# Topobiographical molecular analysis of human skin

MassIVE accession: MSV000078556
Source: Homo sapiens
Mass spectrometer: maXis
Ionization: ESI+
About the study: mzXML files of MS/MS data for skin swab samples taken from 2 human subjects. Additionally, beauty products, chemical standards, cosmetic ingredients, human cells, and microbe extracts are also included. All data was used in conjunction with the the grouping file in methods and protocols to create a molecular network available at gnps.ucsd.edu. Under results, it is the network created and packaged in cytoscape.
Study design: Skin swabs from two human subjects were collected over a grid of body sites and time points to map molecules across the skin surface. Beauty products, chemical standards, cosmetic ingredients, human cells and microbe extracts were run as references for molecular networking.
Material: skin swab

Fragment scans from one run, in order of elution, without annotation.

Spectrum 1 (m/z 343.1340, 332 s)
105.032|35, 106.041|6, 107.046|6, 110.104|5, 152.114|7, 163.073|100, 164.077|12, 167.100|6, 179.100|7, 193.095|7, 193.120|19, 195.239|6, 214.989|7, 222.072|8, 227.139|6, 249.189|6, 254.143|5, 274.052|5, 276.120|8, 278.852|6, 291.194|15, 292.195|5, 302.131|5, 303.147|11, 309.202|17, 311.220|4, 327.251|6, 341.262|12

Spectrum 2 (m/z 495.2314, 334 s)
95.091|68, 141.094|54, 145.094|59, 173.095|59, 209.123|65, 211.054|57, 213.130|51, 215.175|65, 250.181|59, 251.119|59, 257.144|59, 270.107|51, 280.142|57, 280.921|54, 307.148|51, 307.180|54, 311.116|54, 333.201|51, 333.230|54, 367.228|54, 437.203|51, 453.202|51, 461.277|100, 461.313|62, 477.308|54, 478.265|54, 479.305|54, 493.322|59

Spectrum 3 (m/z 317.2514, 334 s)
97.063|9, 105.031|24, 133.096|8, 139.107|7, 141.128|12, 149.058|100, 149.129|8, 150.061|27, 151.110|7, 155.106|6, 155.143|9, 161.130|11, 165.126|10, 165.161|9, 177.088|6, 182.162|6, 191.147|6, 199.173|7, 230.194|7, 235.239|7, 236.044|7, 245.228|21, 253.254|10, 263.237|12, 279.188|6, 281.245|9, 299.255|12, 303.206|8

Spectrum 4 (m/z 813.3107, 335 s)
109.061|46, 130.070|46, 133.100|100, 143.083|46, 227.124|52, 249.154|56, 251.176|75, 252.176|44, 266.814|46, 289.080|44, 290.837|48, 303.151|54, 316.243|52, 326.069|56, 412.249|60, 418.176|48, 419.930|52, 433.213|46, 441.353|44, 447.250|50, 455.240|54, 463.931|48, 537.565|46, 550.305|54, 601.357|52, 733.378|50, 753.321|75, 780.785|48

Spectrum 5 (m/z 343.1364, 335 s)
105.031|77, 106.037|7, 121.103|6, 129.049|6, 135.080|7, 143.106|6, 145.099|6, 154.930|7, 156.148|8, 163.074|100, 164.078|14, 165.140|5, 187.098|6, 203.033|6, 235.205|7, 245.110|6, 263.163|7, 271.216|6, 284.035|6, 287.143|6, 295.183|6, 304.898|6, 307.274|6, 311.105|6, 323.121|7, 325.240|7, 327.079|6, 327.259|6

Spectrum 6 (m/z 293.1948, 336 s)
107.067|24, 109.096|21, 111.045|21, 119.091|25, 121.062|22, 143.087|23, 145.103|22, 149.092|22, 151.110|100, 152.117|32, 156.058|24, 163.072|21, 163.153|26, 165.129|37, 175.142|24, 177.131|22, 179.142|25, 191.139|23, 195.134|30, 214.112|28, 215.949|23, 229.953|26, 233.160|22, 247.206|22, 275.152|33, 275.209|36, 277.210|23, 291.189|30

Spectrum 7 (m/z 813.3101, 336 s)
111.077|50, 115.054|48, 129.064|55, 130.070|48, 145.103|71, 154.078|60, 155.085|55, 193.098|52, 209.148|62, 215.024|69, 246.881|52, 261.078|50, 269.154|52, 273.105|50, 275.047|57, 311.192|52, 364.213|57, 370.194|50, 371.171|50, 393.202|50, 394.200|52, 453.223|100, 513.231|76, 573.273|86, 577.342|55, 609.012|76, 701.092|52, 811.450|71

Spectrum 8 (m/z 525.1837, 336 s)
121.066|74, 124.039|68, 143.101|68, 162.900|81, 165.125|68, 177.089|74, 187.092|90, 213.110|74, 225.143|74, 233.166|74, 239.176|77, 241.166|90, 261.099|81, 265.123|68, 265.160|71, 270.892|71, 331.219|68, 337.100|97, 367.217|90, 372.136|87, 435.716|81, 437.178|68, 471.349|100, 491.341|71, 492.227|84, 505.420|81, 518.981|84, 523.284|84

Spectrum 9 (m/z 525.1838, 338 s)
95.050|62, 109.063|62, 117.087|65, 133.100|65, 157.087|81, 211.139|84, 211.161|86, 216.159|65, 279.194|76, 293.160|59, 335.226|65, 338.203|59, 361.225|59, 363.072|70, 371.672|62, 375.207|65, 377.206|70, 387.279|59, 389.262|59, 405.266|59, 445.998|59, 449.295|59, 473.365|59, 486.363|65, 486.575|68, 487.334|62, 522.992|73, 523.339|100

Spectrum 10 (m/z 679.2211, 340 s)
160.982|3, 163.067|4, 199.103|3, 233.078|4, 251.138|3, 253.171|4, 263.095|4, 263.993|3, 279.942|3, 337.103|60, 338.111|13, 351.154|3, 365.134|100, 366.136|23, 367.140|7, 368.162|4, 372.224|3, 412.180|3, 423.342|3, 435.328|5, 449.249|4, 465.302|3, 472.167|3, 582.229|3, 587.036|4, 661.444|5, 677.311|5, 677.392|4

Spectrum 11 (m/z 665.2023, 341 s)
97.069|6, 135.080|6, 147.071|8, 185.053|6, 207.136|7, 229.158|6, 274.965|6, 307.277|6, 320.250|6, 329.174|7, 337.101|54, 337.169|6, 338.104|9, 351.003|6, 351.116|100, 351.171|7, 352.119|28, 365.128|11, 401.214|7, 424.190|7, 445.275|6, 449.278|6, 462.065|6, 463.117|6, 545.342|6, 566.539|6, 588.333|6, 663.338|6

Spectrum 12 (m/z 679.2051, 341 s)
135.078|3, 149.060|4, 151.064|4, 189.126|4, 278.182|3, 309.218|4, 331.190|4, 336.217|3, 337.102|56, 338.102|13, 339.105|6, 347.213|3, 351.116|10, 365.040|3, 365.134|100, 366.135|26, 367.136|9, 373.182|3, 448.192|3, 458.776|3, 484.057|4, 484.770|4, 495.289|3, 582.282|3, 606.698|4, 609.802|3, 611.177|3, 677.387|5

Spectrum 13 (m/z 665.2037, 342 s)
109.103|9, 146.094|7, 173.127|7, 193.128|7, 205.166|7, 235.241|7, 249.148|7, 250.137|8, 263.076|7, 293.161|7, 307.218|7, 316.174|7, 337.102|79, 338.105|24, 339.105|9, 351.120|100, 352.120|29, 353.133|14, 354.130|8, 379.203|7, 406.227|7, 464.166|7, 496.812|7, 502.300|7, 533.741|7, 577.786|7, 601.128|7, 619.324|7

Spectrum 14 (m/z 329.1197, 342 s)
91.053|6, 99.043|9, 105.032|34, 119.047|44, 120.049|6, 121.101|7, 122.924|6, 139.072|7, 148.905|6, 149.058|100, 163.074|46, 163.151|7, 164.075|7, 165.071|7, 176.143|7, 182.162|10, 183.170|6, 209.195|8, 252.198|6, 271.157|7, 277.201|9, 301.074|7, 326.658|9, 327.078|7, 327.194|8

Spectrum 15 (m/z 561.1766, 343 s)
123.010|12, 129.024|16, 149.096|14, 197.002|12, 197.127|12, 203.024|14, 219.142|12, 241.120|17, 243.097|13, 243.134|12, 245.143|15, 271.164|12, 272.219|30, 273.223|12, 275.078|13, 291.193|25, 294.201|100, 302.207|13, 311.007|12, 337.195|14, 365.139|14, 379.105|12, 415.322|14, 445.247|12, 505.276|12, 518.496|14, 535.985|12, 559.317|17

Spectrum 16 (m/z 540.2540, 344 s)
101.056|14, 105.032|38, 106.034|7, 111.043|8, 129.053|6, 173.111|6, 177.088|100, 178.091|11, 201.110|52, 202.117|13, 272.220|100, 273.225|15, 294.196|6, 329.155|6, 332.197|5, 345.152|5, 377.193|50, 378.204|13, 395.205|9, 396.212|8, 401.216|27, 402.217|6, 437.257|6, 498.499|11, 505.248|8, 523.259|11, 523.356|6, 524.256|7

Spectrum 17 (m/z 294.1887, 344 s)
109.026|44, 112.035|93, 113.099|84, 118.940|54, 127.080|65, 137.131|54, 141.124|44, 149.055|44, 149.092|56, 154.092|47, 159.114|37, 171.069|51, 184.977|49, 202.119|56, 203.124|54, 217.190|44, 223.134|47, 223.166|51, 239.071|58, 239.173|56, 241.163|47, 247.208|58, 262.113|54, 265.115|60, 275.198|100, 277.213|65, 278.228|47, 292.196|70

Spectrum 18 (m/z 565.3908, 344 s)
104.066|5, 112.968|5, 121.101|6, 139.075|6, 154.090|6, 155.071|6, 177.087|16, 201.096|6, 225.149|7, 261.180|5, 281.148|5, 291.183|5, 294.201|100, 295.211|16, 297.147|5, 302.207|7, 313.139|6, 337.102|9, 343.069|5, 381.087|5, 421.177|5, 427.143|7, 432.373|7, 485.404|7, 539.831|7, 549.286|5, 562.199|8, 563.347|13

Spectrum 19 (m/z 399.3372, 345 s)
99.083|4, 109.059|4, 154.092|4, 163.148|4, 185.099|4, 195.128|6, 201.107|6, 207.101|4, 211.089|4, 217.078|4, 223.172|3, 287.137|4, 294.142|4, 296.292|100, 297.296|26, 298.298|4, 305.211|4, 307.260|3, 310.174|4, 321.151|4, 328.174|5, 333.289|4, 346.192|4, 359.018|4, 365.238|4, 397.243|5, 397.333|5, 397.741|4

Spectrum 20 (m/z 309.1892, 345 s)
109.103|8, 123.044|16, 123.078|8, 131.001|9, 135.078|7, 137.991|9, 145.098|7, 161.138|11, 168.997|9, 181.122|8, 182.119|8, 193.121|100, 193.156|7, 194.121|19, 196.140|10, 211.014|9, 239.102|8, 245.150|7, 251.226|8, 263.073|12, 268.151|7, 275.206|14, 277.218|7, 289.199|9, 290.193|12, 293.141|7, 307.171|16, 307.197|7

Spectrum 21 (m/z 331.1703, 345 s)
105.031|22, 105.068|4, 107.034|4, 129.071|5, 133.084|4, 141.023|4, 149.058|100, 149.130|4, 150.061|20, 151.067|4, 174.978|4, 196.999|4, 267.080|4, 294.203|3, 295.188|6, 329.171|4

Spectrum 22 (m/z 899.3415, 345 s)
99.043|64, 103.054|55, 107.079|64, 117.066|69, 129.067|100, 145.097|86, 187.149|74, 207.115|76, 209.128|50, 222.086|62, 277.165|52, 288.175|69, 316.076|60, 364.141|62, 380.067|55, 385.150|50, 391.328|55, 417.740|71, 451.173|57, 481.260|50, 622.713|55, 625.290|76, 660.330|55, 689.762|50, 753.244|50, 787.477|50, 819.392|50, 895.460|57

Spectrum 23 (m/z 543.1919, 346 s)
123.047|38, 127.107|40, 145.051|47, 155.981|43, 227.164|76, 229.080|45, 231.118|41, 263.157|38, 337.105|55, 338.117|41, 350.957|43, 365.137|41, 371.170|41, 375.215|45, 409.084|41, 424.685|41, 453.050|40, 480.474|71, 493.375|41, 498.487|100, 498.990|45, 507.494|76, 519.026|43, 519.525|45, 541.206|50, 541.284|45, 541.331|66, 541.389|83

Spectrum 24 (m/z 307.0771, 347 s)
99.079|4, 105.033|13, 123.043|5, 135.080|9, 148.120|5, 151.112|5, 153.088|12, 157.098|5, 163.072|34, 165.088|14, 171.098|9, 175.105|5, 177.128|6, 193.119|7, 202.115|5, 205.155|5, 208.058|5, 213.124|12, 245.182|5, 262.187|5, 263.195|9, 272.908|5, 273.185|7, 276.877|5, 287.157|5, 291.190|100, 292.199|7, 305.214|6

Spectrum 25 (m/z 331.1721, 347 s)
105.032|11, 106.043|4, 107.085|5, 118.929|4, 123.076|5, 129.085|4, 148.059|5, 149.058|100, 150.061|15, 151.060|4, 151.108|5, 213.964|4, 243.956|4, 248.051|4, 259.246|4, 271.125|4, 277.208|4, 284.012|5, 289.151|9, 292.063|4, 295.187|5, 296.267|4, 302.093|4, 308.910|4, 319.145|4, 329.080|10

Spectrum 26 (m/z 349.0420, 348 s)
151.093|76, 163.075|65, 164.074|56, 183.108|71, 190.054|68, 239.231|65, 256.011|62, 256.074|56, 263.077|53, 283.339|56, 289.145|79, 297.213|76, 307.086|53, 319.223|62, 323.146|68, 328.674|56, 329.075|100, 330.074|65, 347.135|68, 347.202|68

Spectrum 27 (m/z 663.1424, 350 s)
184.113|4, 194.973|4, 198.176|4, 227.167|4, 247.131|4, 309.243|5, 315.095|3, 321.169|7, 321.918|3, 334.073|4, 336.932|4, 337.102|100, 338.101|18, 339.106|4, 346.210|4, 349.156|3, 351.211|4, 365.138|11, 377.035|3, 377.715|3, 407.234|4, 450.219|4, 456.705|4, 484.202|4, 491.690|3, 509.271|4, 624.441|3, 641.437|3

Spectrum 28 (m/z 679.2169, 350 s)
187.111|2, 208.127|3, 227.200|2, 251.047|2, 253.203|3, 267.152|3, 291.088|3, 337.104|43, 338.104|8, 339.110|3, 341.204|2, 361.218|3, 365.133|100, 366.138|18, 367.139|7, 405.255|3, 417.302|2, 453.325|2, 490.350|4, 492.382|2, 502.550|2, 518.746|2, 526.235|2, 546.271|2, 565.489|3, 606.688|3, 618.830|3, 677.379|3

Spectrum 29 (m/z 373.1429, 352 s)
92.995|57, 95.085|71, 143.001|63, 149.056|49, 163.070|57, 177.036|66, 178.085|69, 205.086|63, 241.071|57, 251.832|57, 273.004|66, 285.021|77, 309.173|57, 310.327|66, 315.031|54, 315.157|37, 330.041|71, 333.180|51, 349.109|57, 353.300|66, 364.167|77, 371.274|100

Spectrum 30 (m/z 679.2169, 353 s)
127.075|3, 135.078|3, 143.080|3, 149.054|3, 163.073|3, 201.086|3, 203.146|3, 233.142|3, 259.195|3, 263.238|3, 267.067|3, 269.990|3, 337.104|62, 337.193|5, 338.106|11, 339.112|4, 340.221|3, 365.133|100, 366.136|29, 367.139|6, 367.230|3, 379.204|3, 403.160|3, 403.236|3, 405.331|3, 629.364|3, 660.285|3, 675.386|3

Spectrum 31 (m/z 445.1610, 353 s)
91.052|61, 105.034|83, 143.103|69, 160.987|67, 162.986|58, 163.146|78, 167.085|53, 183.100|58, 195.100|58, 209.152|58, 233.082|56, 237.074|64, 260.984|53, 261.148|58, 267.074|64, 284.159|58, 292.032|53, 297.147|75, 313.026|56, 407.074|100, 425.337|56, 426.309|75, 427.271|61

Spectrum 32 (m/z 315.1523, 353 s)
105.031|47, 106.033|6, 106.085|22, 117.066|5, 123.122|5, 139.075|4, 149.057|100, 150.063|14, 151.059|5, 151.103|5, 153.092|4, 153.129|5, 155.101|4, 156.041|5, 167.064|7, 169.160|4, 175.010|9, 177.088|16, 177.163|4, 185.080|5, 190.115|4, 245.063|4, 255.228|8, 261.225|5, 279.228|5, 313.161|17, 313.232|21, 313.329|5

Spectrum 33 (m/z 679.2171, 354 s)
317.175|2, 335.188|4, 336.188|2, 337.103|100, 337.195|3, 338.106|18, 338.258|2, 339.107|5, 353.201|2, 363.117|3, 365.133|80, 366.137|12, 367.139|3, 677.335|2

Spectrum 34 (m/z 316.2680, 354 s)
88.077|5, 105.033|23, 106.032|5, 106.085|100, 107.089|9, 123.113|6, 149.057|94, 150.062|14, 167.067|8, 177.089|11, 207.213|5, 241.136|4, 245.945|5, 251.198|4, 253.972|5, 255.230|48, 255.887|4, 256.231|7, 286.080|5, 294.033|5, 295.081|7, 298.271|10, 299.266|4, 314.315|4

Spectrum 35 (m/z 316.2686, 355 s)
96.090|7, 104.070|7, 105.031|29, 106.035|6, 106.085|26, 107.085|7, 127.071|8, 149.057|100, 150.063|17, 151.070|6, 166.987|6, 175.014|7, 185.082|6, 198.122|7, 201.896|6, 255.227|18, 256.232|5, 298.273|11, 299.271|6

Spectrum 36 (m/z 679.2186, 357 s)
95.052|2, 145.101|2, 229.056|2, 337.103|100, 337.176|2, 338.105|21, 339.112|3, 340.100|3, 353.192|2, 365.133|59, 366.137|20, 367.132|6, 676.367|3, 677.386|3

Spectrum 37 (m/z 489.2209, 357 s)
177.086|35, 181.117|40, 186.019|37, 205.123|35, 251.999|37, 269.046|40, 271.155|39, 273.091|37, 291.197|35, 293.168|35, 296.089|42, 323.153|54, 334.106|35, 337.176|46, 391.182|35, 406.220|47, 426.125|35, 427.094|39, 432.857|35, 443.323|35, 455.282|39, 456.369|37, 467.290|39, 469.316|58, 469.376|39, 473.276|100, 484.241|37, 487.333|47

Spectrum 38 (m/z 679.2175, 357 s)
90.875|3, 105.032|3, 119.083|3, 149.181|3, 177.091|3, 189.110|3, 207.117|3, 219.110|2, 221.133|4, 244.093|2, 262.110|2, 333.202|3, 337.102|100, 337.202|3, 338.104|14, 357.415|3, 365.041|3, 365.134|99, 366.136|29, 425.206|4, 435.280|3, 442.218|3, 455.316|2, 472.142|3, 602.708|3, 631.910|3, 649.255|2, 661.404|3

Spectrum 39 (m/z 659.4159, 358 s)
107.085|7, 118.083|7, 137.126|6, 143.091|9, 147.120|7, 213.130|7, 215.187|6, 255.175|9, 280.129|6, 295.231|6, 315.170|11, 318.231|9, 321.137|7, 355.272|7, 357.663|8, 365.056|7, 365.132|100, 366.136|19, 368.173|7, 402.298|7, 455.266|7, 458.278|7, 461.301|7, 543.319|7, 552.239|7, 607.256|7, 623.422|19, 629.843|7

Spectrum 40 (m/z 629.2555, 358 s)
105.032|5, 129.062|5, 174.022|5, 213.034|5, 221.136|6, 279.198|5, 282.242|5, 316.190|6, 318.245|6, 324.237|6, 337.102|100, 337.231|5, 338.101|17, 339.099|7, 354.198|5, 365.132|9, 403.240|5, 408.660|6, 428.200|5, 470.092|5, 506.242|5, 509.221|5, 556.321|5, 563.337|11, 580.983|5, 593.296|5, 602.264|5, 622.366|5

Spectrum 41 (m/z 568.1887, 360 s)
105.032|39, 106.033|7, 121.044|4, 121.062|4, 149.057|100, 149.091|3, 150.061|15, 151.055|3, 177.089|3, 193.084|64, 194.087|7, 195.106|3, 199.128|3, 206.115|3, 242.112|3, 256.214|3, 280.188|3, 331.194|3, 338.106|4, 341.099|70, 342.099|10, 359.131|3, 385.128|11, 549.337|4, 565.333|4, 565.470|3, 566.227|3, 566.320|4

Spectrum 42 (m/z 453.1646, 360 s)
97.063|34, 107.038|35, 113.056|27, 144.059|31, 147.076|29, 164.018|29, 165.092|31, 166.059|30, 177.087|100, 217.100|27, 229.071|29, 240.987|30, 241.071|27, 263.134|36, 267.171|30, 288.155|27, 290.251|27, 291.177|30, 297.199|35, 315.174|30, 317.194|77, 334.175|29, 339.169|31, 360.281|29, 373.073|27, 420.203|30, 437.315|31, 450.227|32

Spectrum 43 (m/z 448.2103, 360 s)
105.032|17, 105.068|8, 106.034|16, 119.083|8, 123.045|7, 126.979|7, 149.057|61, 151.077|7, 163.072|100, 164.078|17, 195.170|8, 205.112|8, 233.230|7, 240.152|8, 267.171|7, 285.176|7, 287.150|7, 289.138|7, 341.245|8, 344.152|7, 344.196|7, 361.123|7, 365.105|8, 366.345|8, 391.257|7, 401.278|8, 410.116|7, 433.192|7

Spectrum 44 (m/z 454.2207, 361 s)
105.032|15, 115.072|26, 116.078|7, 123.041|4, 177.089|100, 178.092|15, 315.177|17, 316.182|3, 377.191|15, 378.197|4, 386.716|2, 445.796|2

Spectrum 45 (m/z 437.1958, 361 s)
105.032|33, 106.036|3, 115.073|28, 117.083|3, 123.043|3, 137.098|3, 177.089|100, 178.092|13, 181.053|3, 197.113|3, 200.061|3, 201.106|3, 247.131|3, 251.040|3, 284.243|3, 289.134|3, 315.178|21, 377.194|9, 378.200|5, 395.702|4, 396.153|3, 396.263|3, 418.208|3, 418.981|3, 434.255|3, 434.758|6, 435.201|3, 435.259|4

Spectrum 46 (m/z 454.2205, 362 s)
105.032|30, 106.033|3, 111.047|3, 115.074|22, 116.071|5, 123.040|3, 129.053|2, 131.087|3, 139.110|3, 141.134|3, 177.089|100, 178.091|19, 195.095|5, 197.010|3, 232.129|3, 271.085|2, 285.087|4, 309.145|3, 310.044|3, 315.178|17, 316.180|5, 321.096|5, 323.167|3, 377.196|12, 378.197|3, 391.210|4, 411.099|2, 434.066|2

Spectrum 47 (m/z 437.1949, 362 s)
105.032|32, 106.036|5, 115.074|31, 122.079|7, 123.044|6, 153.021|5, 163.077|6, 169.129|5, 177.090|100, 178.090|30, 200.035|5, 222.122|5, 273.174|5, 295.038|6, 295.231|6, 315.185|13, 317.180|5, 326.047|6, 366.124|7, 372.670|5, 375.207|5, 377.188|16, 378.202|5, 379.191|5, 385.275|6, 401.302|5, 434.244|6, 434.749|13

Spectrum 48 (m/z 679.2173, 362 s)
105.032|6, 106.036|3, 163.073|3, 253.020|4, 263.073|4, 304.083|3, 319.191|8, 335.182|4, 335.214|6, 337.102|43, 337.201|6, 338.107|7, 338.203|3, 351.184|4, 355.214|4, 363.163|3, 363.235|4, 365.133|100, 366.137|23, 367.140|6, 377.100|4, 381.107|5, 385.096|3, 509.163|4, 619.022|3, 648.025|3, 675.321|4, 677.312|4

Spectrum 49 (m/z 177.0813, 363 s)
105.032|100, 106.034|11, 123.042|28, 124.045|2

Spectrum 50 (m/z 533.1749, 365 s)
105.031|19, 106.034|2, 114.104|3, 132.107|2, 160.991|2, 163.073|20, 178.998|2, 197.009|3, 219.025|3, 301.104|4, 341.060|2, 362.126|100, 363.129|20, 364.125|6, 381.097|11, 382.102|6, 399.107|18, 400.112|4, 503.136|23, 504.136|7, 521.147|3, 522.154|2

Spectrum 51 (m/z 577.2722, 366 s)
101.060|13, 105.032|52, 106.035|17, 111.043|26, 129.046|9, 131.080|8, 132.114|10, 133.105|8, 147.076|11, 163.072|9, 177.089|100, 183.094|9, 201.111|14, 275.080|11, 294.166|9, 307.260|8, 362.129|9, 365.135|9, 366.136|11, 367.138|9, 371.235|9, 377.193|28, 378.196|25, 378.244|11, 455.257|11, 456.271|11, 538.376|9, 559.383|9
